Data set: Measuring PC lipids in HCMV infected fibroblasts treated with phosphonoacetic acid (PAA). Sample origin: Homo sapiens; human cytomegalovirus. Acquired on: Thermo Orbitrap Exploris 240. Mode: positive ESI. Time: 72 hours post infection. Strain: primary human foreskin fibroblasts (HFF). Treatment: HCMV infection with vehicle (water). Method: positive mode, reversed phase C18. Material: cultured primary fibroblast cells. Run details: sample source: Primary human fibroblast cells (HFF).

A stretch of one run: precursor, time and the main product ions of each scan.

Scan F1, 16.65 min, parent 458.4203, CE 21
Peak m/z | Height
:-: | :-:
104.0882 | 81
183.9071 | 88
323.2183 | 100
343.7758 | 89
363.8049 | 96
432.7440 | 79

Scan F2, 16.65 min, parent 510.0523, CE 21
Peak m/z | Height
:-: | :-:
78.0453 | 59
84.9045 | 60
102.1278 | 100
173.8398 | 57
243.0330 | 54
259.1761 | 55
269.8075 | 56
312.8152 | 54

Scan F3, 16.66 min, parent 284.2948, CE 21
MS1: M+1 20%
Peak m/z | Height
:-: | :-:
88.0756 | 1
284.2947 | 100

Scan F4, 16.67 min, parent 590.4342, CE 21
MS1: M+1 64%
Peak m/z | Height
:-: | :-:
102.1277 | 100
252.2683 | 14
290.2019 | 15
417.3421 | 16
455.4916 | 14
590.4283 | 40

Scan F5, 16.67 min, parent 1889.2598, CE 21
Peak m/z | Height
:-: | :-:
152.0794 | 100
164.2783 | 89
187.8225 | 75
290.9747 | 81
329.6015 | 86
483.6823 | 87
828.2165 | 95

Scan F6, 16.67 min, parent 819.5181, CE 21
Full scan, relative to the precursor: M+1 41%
Peak m/z | Height
:-: | :-:
154.8334 | 69
156.1748 | 100
225.2814 | 74
269.1207 | 69
410.7076 | 65
425.2942 | 90
434.7728 | 71
567.8691 | 85
737.6031 | 78

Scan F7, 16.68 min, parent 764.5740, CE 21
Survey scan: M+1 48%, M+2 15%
Peak m/z | Height
:-: | :-:
102.1276 | 100
764.5739 | 39

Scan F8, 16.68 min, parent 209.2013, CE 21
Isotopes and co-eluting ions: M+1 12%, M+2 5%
Peak m/z | Height
:-: | :-:
149.0233 | 4
167.0341 | 1
209.2010 | 100

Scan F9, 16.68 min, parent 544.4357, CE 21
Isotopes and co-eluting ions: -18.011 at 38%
Peak m/z | Height
:-: | :-:
57.9470 | 77
62.9196 | 64
92.1025 | 73
227.0835 | 100
258.1799 | 77
343.7730 | 76

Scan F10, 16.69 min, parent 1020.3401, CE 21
Peak m/z | Height
:-: | :-:
410.2370 | 98
610.4918 | 84
720.1783 | 100
884.5253 | 91

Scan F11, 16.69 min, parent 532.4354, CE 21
Peak m/z | Height
:-: | :-:
142.1227 | 100
325.2871 | 27
345.8984 | 31
444.8726 | 25
464.7232 | 25
515.1546 | 24

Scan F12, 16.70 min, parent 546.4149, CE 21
Peak m/z | Height
:-: | :-:
124.9497 | 35
136.0394 | 29
156.1385 | 100
349.9085 | 37

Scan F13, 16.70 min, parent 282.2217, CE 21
Peak m/z | Height
:-: | :-:
58.0475 | 3
63.3951 | 3
74.7961 | 4
155.3824 | 4
282.2218 | 100

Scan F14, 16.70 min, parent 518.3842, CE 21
Peak m/z | Height
:-: | :-:
128.1068 | 100
162.7989 | 40
240.0669 | 39
281.9467 | 35
366.7680 | 38
404.7484 | 41
451.8326 | 34

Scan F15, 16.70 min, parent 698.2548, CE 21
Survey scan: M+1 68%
Peak m/z | Height
:-: | :-:
102.1277 | 43
126.0298 | 19
221.0844 | 30
245.0833 | 23
541.5455 | 21
680.6794 | 23
698.2538 | 100

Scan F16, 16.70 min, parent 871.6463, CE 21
Peak m/z | Height
:-: | :-:
124.0762 | 9
150.9376 | 9
209.2014 | 100
548.3020 | 9

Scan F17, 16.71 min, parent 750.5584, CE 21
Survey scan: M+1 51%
Peak m/z | Height
:-: | :-:
88.1120 | 100
750.5584 | 59

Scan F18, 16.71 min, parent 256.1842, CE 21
Peak m/z | Height
:-: | :-:
125.1071 | 1
194.0092 | 5
256.1840 | 100

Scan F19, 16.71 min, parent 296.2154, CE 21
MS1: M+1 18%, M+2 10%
Peak m/z | Height
:-: | :-:
125.1073 | 20
207.1855 | 43
296.2154 | 100

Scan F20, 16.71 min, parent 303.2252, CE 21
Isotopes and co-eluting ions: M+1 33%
Peak m/z | Height
:-: | :-:
50.0770 | 8
88.1122 | 25
102.1277 | 100
256.0783 | 8

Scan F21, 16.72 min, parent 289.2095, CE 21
Peak m/z | Height
:-: | :-:
56.9467 | 12
85.9016 | 12
88.1122 | 100
93.9565 | 11

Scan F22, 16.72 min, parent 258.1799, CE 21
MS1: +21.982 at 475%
Peak m/z | Height
:-: | :-:
50.0683 | 3
124.8277 | 3
179.8868 | 3
180.9803 | 3
196.0051 | 9
258.1792 | 100

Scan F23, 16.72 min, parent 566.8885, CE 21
Peak m/z | Height
:-: | :-:
158.9643 | 71
281.2955 | 50
282.2792 | 66
283.2819 | 100
299.3061 | 94
300.3080 | 68
310.3094 | 81
311.3143 | 76
327.3372 | 51
328.3398 | 80

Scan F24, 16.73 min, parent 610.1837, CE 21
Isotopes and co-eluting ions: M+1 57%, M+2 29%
Peak m/z | Height
:-: | :-:
149.0449 | 13
225.8218 | 11
239.0943 | 15
299.3054 | 13
355.0699 | 100
525.5223 | 10
537.5341 | 11
554.7173 | 10
610.1830 | 97

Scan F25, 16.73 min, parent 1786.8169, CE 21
Peak m/z | Height
:-: | :-:
160.7692 | 65
174.7525 | 75
188.4034 | 69
233.1870 | 71
301.4929 | 71
491.9995 | 64
805.5465 | 72
1319.2271 | 100

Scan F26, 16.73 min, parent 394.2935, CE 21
Peak m/z | Height
:-: | :-:
122.1505 | 41
134.1059 | 35
149.0233 | 54
150.0269 | 61
151.0282 | 51
155.1602 | 36
193.1267 | 39
209.1172 | 100

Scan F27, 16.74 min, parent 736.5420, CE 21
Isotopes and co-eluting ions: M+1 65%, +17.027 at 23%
Peak m/z | Height
:-: | :-:
152.8394 | 3
263.7319 | 3
287.1398 | 3
363.7841 | 3
440.9945 | 3
475.4117 | 3
551.3273 | 6
607.3895 | 12
663.4534 | 14
736.5424 | 100

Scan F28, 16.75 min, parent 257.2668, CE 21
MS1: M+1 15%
Peak m/z | Height
:-: | :-:
65.9738 | 1
66.0210 | 1
135.8968 | 1
151.9199 | 1
194.0096 | 1
195.0127 | 2
196.0058 | 1
257.2670 | 100

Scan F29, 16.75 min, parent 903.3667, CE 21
Peak m/z | Height
:-: | :-:
112.8623 | 68
200.8797 | 63
271.2525 | 62
280.9029 | 76
297.2920 | 66
363.9264 | 57
373.2647 | 81
566.6371 | 76
603.5335 | 100
853.9610 | 67

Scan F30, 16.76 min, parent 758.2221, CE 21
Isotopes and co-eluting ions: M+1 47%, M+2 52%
Peak m/z | Height
:-: | :-:
221.0850 | 11
281.0512 | 12
299.0619 | 32
341.0188 | 7
355.0700 | 15
359.0282 | 16
415.0367 | 12
429.0887 | 13
503.1076 | 10
758.2216 | 100

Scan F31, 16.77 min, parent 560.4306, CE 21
Peak m/z | Height
:-: | :-:
64.9776 | 45
69.9208 | 33
92.0366 | 34
95.9985 | 33
106.8863 | 34
158.9642 | 43
170.1543 | 100
254.0790 | 47
323.9199 | 40
335.3416 | 36

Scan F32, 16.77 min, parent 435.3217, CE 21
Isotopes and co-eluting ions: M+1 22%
Peak m/z | Height
:-: | :-:
100.8668 | 88
188.0821 | 81
304.7605 | 83
435.3272 | 100

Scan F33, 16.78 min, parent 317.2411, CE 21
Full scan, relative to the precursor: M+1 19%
Peak m/z | Height
:-: | :-:
102.1276 | 100
106.1318 | 9
176.0471 | 8
222.2823 | 8
268.3382 | 8
299.1623 | 10

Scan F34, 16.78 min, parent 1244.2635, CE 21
Peak m/z | Height
:-: | :-:
181.7786 | 72
385.7052 | 74
1125.2499 | 88
1152.8284 | 100
1232.0006 | 93

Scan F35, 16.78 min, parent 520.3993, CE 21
Peak m/z | Height
:-: | :-:
75.9956 | 53
76.0905 | 51
102.1276 | 100
113.9768 | 46
133.0861 | 56
133.1755 | 53
136.1762 | 53
313.3237 | 54

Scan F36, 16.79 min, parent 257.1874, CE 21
Peak m/z | Height
:-: | :-:
177.0641 | 1
178.0435 | 1
195.0126 | 2
196.0056 | 2
203.0851 | 5
257.1876 | 100

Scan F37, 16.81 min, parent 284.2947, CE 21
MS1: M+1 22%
Peak m/z | Height
:-: | :-:
284.0560 | 1
284.2947 | 100

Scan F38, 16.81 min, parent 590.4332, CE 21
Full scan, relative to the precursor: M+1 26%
Peak m/z | Height
:-: | :-:
65.9972 | 11
67.0670 | 12
72.9148 | 10
102.0702 | 11
102.1277 | 100
306.9635 | 10
439.9609 | 11
475.6902 | 11
555.3490 | 14
590.4299 | 36

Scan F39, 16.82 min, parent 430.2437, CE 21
Peak m/z | Height
:-: | :-:
60.0809 | 17
64.9775 | 12
98.9843 | 5
107.0509 | 5
158.9640 | 100
183.9832 | 5
311.2935 | 8
405.0405 | 5
417.9361 | 6
430.2426 | 59

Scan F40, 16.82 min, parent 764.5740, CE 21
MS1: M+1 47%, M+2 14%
Peak m/z | Height
:-: | :-:
102.1276 | 100
764.5738 | 36

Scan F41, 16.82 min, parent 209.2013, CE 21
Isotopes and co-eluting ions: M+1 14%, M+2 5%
Peak m/z | Height
:-: | :-:
149.0233 | 4
167.0338 | 1
209.2011 | 100

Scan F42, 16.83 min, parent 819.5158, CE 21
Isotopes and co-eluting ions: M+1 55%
Peak m/z | Height
:-: | :-:
125.8099 | 48
139.6521 | 57
156.1747 | 100
213.3171 | 48
509.9843 | 53
709.7297 | 63

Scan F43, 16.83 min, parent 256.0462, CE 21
Peak m/z | Height
:-: | :-:
88.0757 | 7
125.1071 | 9
194.0093 | 56
256.0460 | 100

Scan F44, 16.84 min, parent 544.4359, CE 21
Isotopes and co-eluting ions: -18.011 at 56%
Peak m/z | Height
:-: | :-:
161.0816 | 55
184.8185 | 56
227.0834 | 100
536.1822 | 54

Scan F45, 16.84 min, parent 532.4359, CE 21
Peak m/z | Height
:-: | :-:
142.1226 | 100
234.0847 | 19
399.7605 | 25
482.8562 | 23

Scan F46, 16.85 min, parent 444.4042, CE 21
Peak m/z | Height
:-: | :-:
66.0281 | 47
74.0965 | 73
79.0354 | 49
173.9940 | 45
314.2377 | 52
355.7450 | 50
359.0269 | 100

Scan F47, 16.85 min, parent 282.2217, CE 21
Peak m/z | Height
:-: | :-:
123.8625 | 4
161.9975 | 4
239.8105 | 4
282.2216 | 100

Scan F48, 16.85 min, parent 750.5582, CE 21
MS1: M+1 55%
Peak m/z | Height
:-: | :-:
88.1120 | 100
750.5584 | 57

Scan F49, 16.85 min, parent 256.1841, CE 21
Peak m/z | Height
:-: | :-:
125.1072 | 1
194.0092 | 5
256.1841 | 100

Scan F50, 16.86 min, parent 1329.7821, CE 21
Peak m/z | Height
:-: | :-:
137.9671 | 100
411.1832 | 76
451.0014 | 87
461.2786 | 83
572.6315 | 77
1302.7858 | 92

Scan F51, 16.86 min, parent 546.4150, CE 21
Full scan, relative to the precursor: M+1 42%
Peak m/z | Height
:-: | :-:
61.8918 | 45
64.9774 | 65
156.1383 | 100
419.7631 | 57
420.2041 | 51
494.1909 | 47

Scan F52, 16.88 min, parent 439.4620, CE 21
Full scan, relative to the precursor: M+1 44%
Peak m/z | Height
:-: | :-:
59.0041 | 71
120.8438 | 76
202.0678 | 80
341.3068 | 100
400.2251 | 69
427.1880 | 72

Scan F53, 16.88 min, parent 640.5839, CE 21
Peak m/z | Height
:-: | :-:
102.1278 | 100
243.9250 | 35
265.1755 | 37
324.1865 | 39
428.7184 | 35

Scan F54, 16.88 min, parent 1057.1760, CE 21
Peak m/z | Height
:-: | :-:
142.9960 | 79
146.0327 | 80
241.0616 | 93
251.7731 | 100
369.0916 | 78
386.8327 | 84
557.3201 | 95
707.3294 | 82
739.1890 | 90
780.3844 | 93

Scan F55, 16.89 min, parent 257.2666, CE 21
Peak m/z | Height
:-: | :-:
53.9937 | 1
179.1904 | 1
195.0126 | 3
196.0055 | 2
224.0233 | 1
229.8042 | 1
240.8434 | 1
257.2667 | 100

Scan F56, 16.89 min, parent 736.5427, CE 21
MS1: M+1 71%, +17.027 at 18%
Peak m/z | Height
:-: | :-:
202.0900 | 4
207.0616 | 3
262.2806 | 3
551.3278 | 12
607.3912 | 14
663.4540 | 9
676.9087 | 3
736.5422 | 100

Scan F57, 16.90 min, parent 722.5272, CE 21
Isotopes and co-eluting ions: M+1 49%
Peak m/z | Height
:-: | :-:
307.2672 | 3
311.3601 | 3
369.7273 | 3
495.2648 | 11
525.7761 | 3
551.3276 | 18
607.3909 | 31
663.4524 | 31
681.1884 | 3
722.5266 | 100

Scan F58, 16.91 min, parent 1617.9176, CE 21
Peak m/z | Height
:-: | :-:
172.1629 | 84
178.4883 | 85
180.0187 | 82
1137.2457 | 100
1190.1455 | 83
1263.5261 | 93

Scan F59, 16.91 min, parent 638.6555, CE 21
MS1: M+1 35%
Peak m/z | Height
:-: | :-:
70.0860 | 10
82.0361 | 9
102.1277 | 100
130.0531 | 9
364.9837 | 8
428.2977 | 9
520.8641 | 10
538.5372 | 24
552.7012 | 10
566.5718 | 16

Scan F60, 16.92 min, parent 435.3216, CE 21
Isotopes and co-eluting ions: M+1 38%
Peak m/z | Height
:-: | :-:
54.9874 | 24
67.1634 | 20
71.7190 | 21
87.7043 | 25
110.6737 | 23
189.6154 | 22
386.0257 | 22
421.6079 | 27
435.3269 | 100

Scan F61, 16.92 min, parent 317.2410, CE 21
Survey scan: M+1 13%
Peak m/z | Height
:-: | :-:
50.9909 | 9
102.1277 | 100
152.0321 | 9
309.7067 | 9
313.0650 | 9

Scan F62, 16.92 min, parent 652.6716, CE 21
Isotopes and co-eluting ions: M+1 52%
Peak m/z | Height
:-: | :-:
88.1121 | 100
107.9670 | 7
154.1481 | 8
202.0898 | 12
326.8601 | 7
347.3227 | 8
360.8035 | 7
370.1056 | 7
430.9139 | 8
652.6700 | 40

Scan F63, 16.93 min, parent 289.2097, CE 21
Peak m/z | Height
:-: | :-:
52.9479 | 11
54.9148 | 11
62.0230 | 12
88.1121 | 100
92.0594 | 11
95.0390 | 10
150.8507 | 11
182.9174 | 13

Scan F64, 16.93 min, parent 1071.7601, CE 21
Peak m/z | Height
:-: | :-:
113.7579 | 93
147.4402 | 96
262.1900 | 83
369.6834 | 100
399.6297 | 85

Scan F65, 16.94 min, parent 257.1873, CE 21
Peak m/z | Height
:-: | :-:
133.0712 | 1
195.0125 | 3
196.0059 | 1
257.1876 | 100

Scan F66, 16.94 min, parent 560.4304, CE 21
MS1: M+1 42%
Peak m/z | Height
:-: | :-:
158.9637 | 100
170.1543 | 87
267.1223 | 65
288.9146 | 51
342.9202 | 69
362.1626 | 62
381.7939 | 61
415.1462 | 64
522.7468 | 68

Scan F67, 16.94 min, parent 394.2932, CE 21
Peak m/z | Height
:-: | :-:
149.0235 | 33
150.0265 | 55
151.0277 | 34
169.0384 | 28
209.1172 | 100
394.2983 | 37

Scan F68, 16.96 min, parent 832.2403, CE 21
Peak m/z | Height
:-: | :-:
149.0453 | 8
170.1909 | 8
221.0845 | 17
281.0517 | 9
299.0613 | 20
355.0701 | 64
359.0276 | 11
415.0384 | 10
559.8035 | 7
832.2393 | 100

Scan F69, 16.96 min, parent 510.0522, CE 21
Peak m/z | Height
:-: | :-:
102.1276 | 100
109.9057 | 65
146.1120 | 70
176.9543 | 74
354.2659 | 74
358.3085 | 66
444.1687 | 66

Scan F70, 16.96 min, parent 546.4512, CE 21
Peak m/z | Height
:-: | :-:
107.0781 | 34
156.1385 | 100
220.9329 | 37
292.7057 | 37
325.7178 | 42
339.2552 | 45
469.5098 | 37

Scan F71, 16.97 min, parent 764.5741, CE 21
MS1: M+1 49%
Peak m/z | Height
:-: | :-:
102.1277 | 100
764.5742 | 38

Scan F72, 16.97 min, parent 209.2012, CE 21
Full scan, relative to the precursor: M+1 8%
Peak m/z | Height
:-: | :-:
149.0233 | 4
167.0337 | 1
209.2010 | 100

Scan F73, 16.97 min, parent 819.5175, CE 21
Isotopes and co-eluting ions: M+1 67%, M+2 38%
Peak m/z | Height
:-: | :-:
89.0825 | 52
122.0972 | 55
156.1747 | 100
453.4454 | 54
459.9524 | 67
545.8747 | 50

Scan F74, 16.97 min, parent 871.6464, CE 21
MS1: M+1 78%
Peak m/z | Height
:-: | :-:
143.0659 | 13
178.2308 | 13
209.2012 | 100
239.1790 | 15
370.9655 | 14
449.7581 | 15
479.1289 | 14
552.9324 | 14
850.1268 | 14

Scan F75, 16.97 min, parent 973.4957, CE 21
Peak m/z | Height
:-: | :-:
171.7926 | 83
221.8208 | 91
354.4339 | 100
596.6605 | 84

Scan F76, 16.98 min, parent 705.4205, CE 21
Peak m/z | Height
:-: | :-:
88.8789 | 87
102.0258 | 73
131.0660 | 100
241.1402 | 91
284.0830 | 80
339.3160 | 90
454.2862 | 91
627.7124 | 97

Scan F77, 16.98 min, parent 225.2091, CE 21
Peak m/z | Height
:-: | :-:
88.1122 | 15
100.1121 | 90
102.1277 | 100
143.1177 | 9

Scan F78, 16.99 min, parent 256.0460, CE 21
Peak m/z | Height
:-: | :-:
194.0092 | 52
256.0460 | 100

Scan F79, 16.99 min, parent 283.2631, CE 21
Peak m/z | Height
:-: | :-:
89.0597 | 6
89.0903 | 5
204.8203 | 5
283.2630 | 100

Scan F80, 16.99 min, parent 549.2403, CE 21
Peak m/z | Height
:-: | :-:
91.9839 | 67
145.9983 | 75
413.2670 | 100

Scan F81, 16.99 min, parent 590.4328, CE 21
Peak m/z | Height
:-: | :-:
85.9448 | 15
102.1277 | 100
155.1777 | 13
185.9785 | 15
236.7351 | 13
462.3335 | 16
590.4299 | 37

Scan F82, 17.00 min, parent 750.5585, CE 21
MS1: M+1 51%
Peak m/z | Height
:-: | :-:
88.1120 | 100
750.5577 | 55

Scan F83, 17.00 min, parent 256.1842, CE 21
Peak m/z | Height
:-: | :-:
88.0757 | 1
125.1072 | 1
194.0092 | 5
256.1840 | 100

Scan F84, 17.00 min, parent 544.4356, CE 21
Peak m/z | Height
:-: | :-:
64.9775 | 85
116.9737 | 61
122.8784 | 64
224.0195 | 62
227.0833 | 100
492.9503 | 71

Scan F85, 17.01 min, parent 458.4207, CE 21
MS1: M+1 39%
Peak m/z | Height
:-: | :-:
84.8960 | 100
246.7672 | 91
260.8674 | 95

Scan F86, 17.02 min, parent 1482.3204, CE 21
Peak m/z | Height
:-: | :-:
289.3010 | 56
332.9891 | 59
346.2197 | 57
703.2516 | 62
849.8415 | 59
983.9069 | 66
1426.6741 | 100

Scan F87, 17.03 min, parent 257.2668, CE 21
Peak m/z | Height
:-: | :-:
67.0391 | 1
114.0770 | 1
114.8577 | 1
195.0125 | 3
202.1145 | 1
257.2669 | 100

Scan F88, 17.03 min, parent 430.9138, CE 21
Peak m/z | Height
:-: | :-:
60.0809 | 14
64.9774 | 8
98.9841 | 7
158.9640 | 100
430.9141 | 15

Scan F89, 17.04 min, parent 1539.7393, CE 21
Peak m/z | Height
:-: | :-:
170.0444 | 78
187.0367 | 91
363.7510 | 72
418.9814 | 72
626.4781 | 80
806.1207 | 84
1183.4993 | 89
1433.1752 | 100

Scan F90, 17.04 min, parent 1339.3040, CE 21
Peak m/z | Height
:-: | :-:
203.0855 | 100
251.8893 | 20
899.8526 | 26
954.8827 | 26
1299.0503 | 23
1320.5309 | 26
1334.6086 | 22

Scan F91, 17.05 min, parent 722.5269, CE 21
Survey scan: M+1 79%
Peak m/z | Height
:-: | :-:
88.1086 | 3
157.8982 | 3
217.9419 | 3
280.6912 | 3
380.7350 | 3
495.2664 | 8
551.3273 | 27
607.3902 | 30
663.4526 | 34
722.5263 | 100

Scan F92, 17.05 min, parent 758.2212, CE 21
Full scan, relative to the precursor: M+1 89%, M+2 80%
Peak m/z | Height
:-: | :-:
149.0449 | 8
239.0949 | 8
281.0506 | 14
299.0615 | 28
355.0697 | 13
359.0284 | 15
415.0355 | 10
429.0874 | 10
503.1082 | 10
758.2217 | 100

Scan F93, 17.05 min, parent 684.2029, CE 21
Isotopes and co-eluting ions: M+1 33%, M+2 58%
Peak m/z | Height
:-: | :-:
73.0468 | 8
149.0446 | 7
221.0852 | 7
281.0503 | 6
299.0636 | 8
341.0177 | 17
355.0707 | 21
359.0282 | 25
429.0873 | 42
684.2030 | 100

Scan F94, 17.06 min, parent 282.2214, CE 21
Peak m/z | Height
:-: | :-:
80.8916 | 3
197.8313 | 4
282.2218 | 100

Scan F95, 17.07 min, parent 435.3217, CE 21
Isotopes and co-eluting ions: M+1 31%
Peak m/z | Height
:-: | :-:
51.0501 | 35
176.1885 | 38
191.9569 | 29
202.0898 | 51
321.2354 | 34
385.0836 | 29
435.3241 | 100

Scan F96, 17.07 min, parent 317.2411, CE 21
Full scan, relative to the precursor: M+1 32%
Peak m/z | Height
:-: | :-:
71.0075 | 8
82.0525 | 8
102.1277 | 100
123.9019 | 8
191.8974 | 8
288.1598 | 8

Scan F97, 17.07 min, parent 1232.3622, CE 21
Peak m/z | Height
:-: | :-:
134.8548 | 85
136.1349 | 80
192.2432 | 91
247.1776 | 86
390.4652 | 86
445.3185 | 100
912.5844 | 91

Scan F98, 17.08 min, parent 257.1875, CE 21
Peak m/z | Height
:-: | :-:
64.0001 | 1
89.9309 | 1
102.0727 | 1
103.0229 | 1
129.8277 | 1
195.0123 | 3
196.0056 | 1
228.1585 | 1
257.1875 | 100

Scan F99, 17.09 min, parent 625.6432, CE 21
Peak m/z | Height
:-: | :-:
68.0365 | 18
88.1120 | 100
221.0844 | 22
237.2627 | 18
276.2288 | 18
361.1047 | 17
477.0061 | 18
513.2560 | 36
569.3168 | 30
625.6375 | 51

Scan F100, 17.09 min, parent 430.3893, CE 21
Peak m/z | Height
:-: | :-:
60.0809 | 16
63.9354 | 5
64.9775 | 11
98.9841 | 6
158.9640 | 100
430.3887 | 10

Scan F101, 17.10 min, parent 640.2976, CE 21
Peak m/z | Height
:-: | :-:
92.9874 | 14
102.1277 | 100
104.0290 | 13
152.9880 | 13
538.5375 | 23

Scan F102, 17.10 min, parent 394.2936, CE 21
Peak m/z | Height
:-: | :-:
122.8384 | 29
142.0156 | 28
149.0231 | 34
150.0265 | 52
151.0277 | 45
209.1175 | 100
230.9327 | 31
365.2390 | 32

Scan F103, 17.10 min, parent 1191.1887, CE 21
Peak m/z | Height
:-: | :-:
229.1465 | 85
386.3301 | 80
420.3707 | 100
480.6726 | 98
741.6661 | 96
1078.3191 | 97

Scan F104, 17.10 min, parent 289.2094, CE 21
Peak m/z | Height
:-: | :-:
84.4422 | 9
88.1121 | 100
110.6887 | 9
113.1956 | 9
190.9294 | 9
191.3448 | 10
287.0663 | 8

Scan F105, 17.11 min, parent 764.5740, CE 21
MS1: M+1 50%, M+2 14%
Peak m/z | Height
:-: | :-:
102.1276 | 100
764.5739 | 34

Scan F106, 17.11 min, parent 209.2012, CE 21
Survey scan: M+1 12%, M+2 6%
Peak m/z | Height
:-: | :-:
149.0233 | 4
167.0338 | 1
209.2011 | 100

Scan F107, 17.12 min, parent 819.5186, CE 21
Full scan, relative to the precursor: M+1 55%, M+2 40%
Peak m/z | Height
:-: | :-:
103.1291 | 49
142.0302 | 42
156.1748 | 100
283.2740 | 45
285.0795 | 41
782.0773 | 42

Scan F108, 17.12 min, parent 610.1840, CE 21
Peak m/z | Height
:-: | :-:
74.0965 | 16
221.0843 | 16
239.0957 | 11
281.0523 | 13
355.0700 | 78
400.9836 | 10
429.3792 | 9
441.0089 | 9
537.5354 | 18
610.1849 | 100

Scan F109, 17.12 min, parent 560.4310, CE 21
Peak m/z | Height
:-: | :-:
89.9143 | 95
104.8711 | 78
137.9932 | 77
141.0624 | 79
221.8948 | 88
273.1783 | 97
279.9706 | 83
364.1806 | 82
459.5066 | 100

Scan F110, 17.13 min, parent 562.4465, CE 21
Peak m/z | Height
:-: | :-:
60.9305 | 19
70.8917 | 21
80.0684 | 22
88.1120 | 100
151.8523 | 20
204.1644 | 20
289.8506 | 26

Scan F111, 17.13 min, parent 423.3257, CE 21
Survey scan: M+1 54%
Peak m/z | Height
:-: | :-:
205.9176 | 6
334.6553 | 5
418.1238 | 7
423.3253 | 100

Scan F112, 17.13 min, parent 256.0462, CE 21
Peak m/z | Height
:-: | :-:
125.1073 | 10
157.0793 | 7
194.0092 | 67
256.0460 | 100

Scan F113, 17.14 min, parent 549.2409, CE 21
Peak m/z | Height
:-: | :-:
74.0966 | 44
91.1294 | 40
155.0175 | 49
278.7250 | 48
313.0077 | 40
413.2652 | 100
421.2300 | 48
546.2710 | 42

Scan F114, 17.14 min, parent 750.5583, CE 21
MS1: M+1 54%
Peak m/z | Height
:-: | :-:
88.1120 | 100
750.5582 | 62

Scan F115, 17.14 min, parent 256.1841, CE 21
Peak m/z | Height
:-: | :-:
125.1074 | 1
194.0093 | 4
256.1841 | 100

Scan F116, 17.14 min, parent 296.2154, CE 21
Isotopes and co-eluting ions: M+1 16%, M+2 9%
Peak m/z | Height
:-: | :-:
125.1072 | 23
207.1856 | 46
296.2155 | 100

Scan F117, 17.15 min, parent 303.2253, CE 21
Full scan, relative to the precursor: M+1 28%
Peak m/z | Height
:-: | :-:
58.8051 | 8
61.1978 | 8
66.8762 | 7
68.4107 | 7
93.8323 | 8
102.1277 | 100
125.5208 | 7
195.8472 | 8
196.6357 | 9
220.1277 | 8

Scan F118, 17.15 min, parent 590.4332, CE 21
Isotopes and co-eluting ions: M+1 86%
Peak m/z | Height
:-: | :-:
102.0874 | 13
102.1276 | 100
183.1653 | 14
226.1558 | 10
334.0362 | 11
404.9473 | 12
414.1162 | 11
508.8663 | 11
570.3600 | 11
590.4305 | 28
